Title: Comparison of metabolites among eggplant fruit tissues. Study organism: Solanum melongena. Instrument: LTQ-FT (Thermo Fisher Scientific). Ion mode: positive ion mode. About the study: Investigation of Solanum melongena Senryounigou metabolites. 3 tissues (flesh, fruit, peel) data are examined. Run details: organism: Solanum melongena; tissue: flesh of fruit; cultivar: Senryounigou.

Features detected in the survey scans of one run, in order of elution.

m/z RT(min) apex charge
1031.513 22.84 3.9e4 1
380.032 22.91 8.9e3 -
235.181 23.04 1.1e4 1
235.180 23.16 1.5e4 1
954.506 23.20 5.3e5 1
954.535 23.20 8.5e4 1
477.256 23.20 1.3e4 -
576.390 23.20 6.8e3 -
477.232 23.20 5.9e3 -
722.447 23.20 5.8e3 -
477.264 23.20 4.2e3 -
954.449 23.22 5.6e4 1
954.388 23.22 4.2e4 1
477.240 23.22 1.8e4 2
477.247 23.22 1.2e4 2
954.337 23.22 1.0e4 1
954.313 23.22 9.1e3 1
954.666 23.22 6.3e3 3
477.218 23.22 6.1e3 -
808.447 23.22 5.5e3 -
477.225 23.22 3.7e3 -
954.690 23.22 3.6e3 1
1117.544 23.42 8.6e4 1
1117.510 23.42 2.9e4 1
1152.583 23.42 1.4e4 1
1117.632 23.42 1.1e4 1
1118.690 23.42 5.4e3 1
558.763 23.42 4.7e3 2
1118.475 23.42 3.3e3 -
1117.588 23.46 1.4e4 1
1117.419 23.46 3.0e3 -
811.918 23.51 2.9e3 -
235.180 23.55 1.2e4 -
1045.560 23.81 3.8e3 -
235.181 24.03 1.0e4 -
235.180 24.16 1.3e4 -
235.181 24.24 1.2e4 -
540.947 24.24 3.5e3 -
469.354 24.29 3.0e3 1
561.354 24.46 3.2e3 -
1013.367 24.63 3.3e3 1
380.032 24.72 8.4e3 -
235.180 24.84 1.3e4 1
235.181 24.93 1.2e4 1
224.186 24.93 4.4e3 -
1015.383 24.93 3.9e3 -
376.029 25.10 3.3e3 -
380.032 25.18 8.4e3 -
811.920 25.30 3.2e3 -
235.180 25.35 1.2e4 1
378.025 25.39 3.3e3 1
1015.382 25.43 7.1e3 1
1032.410 25.43 3.5e3 1
391.285 25.43 2.9e3 -
540.612 25.65 3.2e3 -
575.369 25.87 5.0e3 1
609.307 26.04 2.9e3 -
235.180 26.08 1.3e4 1
810.372 26.12 2.9e3 -
380.032 26.24 9.2e3 -
235.180 26.37 1.3e4 -
469.354 26.41 3.3e3 -
575.370 26.46 4.2e3 -
235.181 26.59 1.1e4 -
692.386 26.64 3.1e3 -
600.294 26.68 2.7e4 1
600.271 26.68 5.0e3 -
1119.696 26.71 3.0e3 -
609.267 26.76 2.9e3 -
680.328 26.84 5.2e3 -
663.301 26.84 3.1e3 1
540.613 27.10 3.7e3 -
235.180 27.14 1.4e4 -
522.355 27.34 3.2e3 -
602.311 27.46 1.0e4 -
708.380 27.54 4.3e3 1
655.334 27.54 3.1e3 -
378.040 27.69 3.6e3 -
497.343 27.73 1.4e4 -
602.310 27.77 3.5e4 1
602.286 27.77 5.4e3 -
235.180 27.84 1.6e4 1
665.317 27.88 1.2e4 1
682.344 27.88 6.1e3 -
496.323 27.88 4.9e3 -
496.349 27.88 2.9e3 -
647.307 27.92 6.1e3 1
496.339 27.96 2.1e4 -
496.307 27.96 3.1e3 -
496.315 28.00 3.0e3 -
482.324 28.29 6.1e3 1
380.032 28.44 8.8e3 -
726.391 28.52 6.6e3 -
691.354 28.52 3.0e3 -
235.180 28.56 1.4e4 -
1132.741 28.56 3.3e3 -
235.181 28.65 1.3e4 -
540.947 28.69 3.7e3 -
568.325 28.90 7.2e3 -
609.256 28.99 4.2e3 -
469.354 28.99 3.5e3 -
379.039 29.03 3.6e3 -
235.181 29.07 1.3e4 1
508.268 29.20 7.4e3 -
694.344 29.25 3.0e3 -
235.181 29.63 1.3e4 1
235.180 29.76 1.5e4 1
380.032 29.76 9.3e3 -
677.317 29.76 3.4e3 1
550.314 30.03 1.3e4 1
540.947 30.12 4.3e3 -
696.359 30.16 1.4e4 1
679.333 30.21 1.8e4 1
679.302 30.21 3.4e3 1
235.180 30.34 1.4e4 -
235.181 30.52 1.2e4 -
510.283 30.52 7.5e3 -
492.272 30.52 3.9e3 -
235.180 31.06 1.3e4 1
235.180 31.37 1.4e4 -
469.354 31.37 3.4e3 -
564.339 31.41 5.4e3 -
680.328 31.41 3.5e3 1
745.502 31.41 2.9e3 -
663.301 31.46 3.7e3 1
552.330 31.58 2.5e4 1
534.319 31.58 4.0e3 -
552.341 31.58 3.4e3 -
269.084 31.65 1.8e4 1
269.088 31.65 5.6e3 -
269.091 31.65 3.2e3 -
269.080 31.69 1.2e5 1
537.155 31.69 7.1e4 1
270.084 31.69 3.0e4 1
269.075 31.69 2.1e4 1
877.355 31.69 1.8e4 1
646.109 31.69 1.1e4 1
537.135 31.69 1.0e4 1
134.539 31.69 7.7e3 -
134.540 31.69 3.9e3 -
134.540 31.69 3.4e3 -
645.117 31.69 3.3e3 1
877.385 31.69 3.3e3 1
268.573 31.69 3.1e3 -
269.076 31.73 2.0e4 1
644.113 31.73 4.6e3 -
584.335 31.73 3.4e3 -
584.359 31.76 2.6e4 1
316.284 31.76 9.5e3 -
584.371 31.76 4.0e3 -
235.181 31.91 1.2e4 1
552.330 32.00 1.2e4 1
380.032 32.04 7.6e3 -
235.180 32.09 1.4e4 -
680.328 32.18 4.3e3 -
485.287 32.26 2.9e3 -
663.301 32.31 3.5e3 1
235.181 32.44 1.3e4 -
522.356 32.53 2.9e3 -
235.181 32.80 1.3e4 -
682.344 32.94 5.0e3 -
665.317 32.98 1.4e4 1
235.180 33.07 1.4e4 -
380.032 33.07 8.0e3 -
318.300 33.07 4.9e3 -
609.256 33.16 4.0e3 -
235.180 33.34 1.4e4 -
625.276 33.43 3.9e3 -
404.206 33.75 3.1e3 -
694.401 33.79 3.0e4 1
677.374 33.79 2.0e4 1
659.364 33.79 1.2e4 1
266.232 33.79 6.7e3 -
497.311 33.79 5.7e3 -
764.209 33.79 5.0e3 -
694.369 33.79 4.1e3 -
677.344 33.79 4.1e3 -
515.322 33.79 3.9e3 -
762.212 33.79 3.8e3 1
249.206 33.88 4.9e3 1
266.233 33.93 5.9e3 -
249.206 33.93 3.8e3 1
665.317 33.97 1.4e4 1
235.180 34.11 1.4e4 -
682.344 34.11 5.1e3 1
235.181 34.19 1.3e4 -
540.947 34.33 4.0e3 -
235.180 34.51 1.5e4 1
694.401 34.51 5.4e3 -
469.354 34.69 4.0e3 -
380.032 34.73 8.2e3 -
1118.691 35.04 3.9e3 -
476.262 35.08 1.1e4 -
476.294 35.08 7.8e3 1
476.255 35.08 5.1e3 -
476.301 35.08 3.4e3 -
476.277 35.12 7.4e4 1
520.267 35.12 5.4e3 1
238.137 35.12 4.3e3 -
238.135 35.12 3.1e3 -
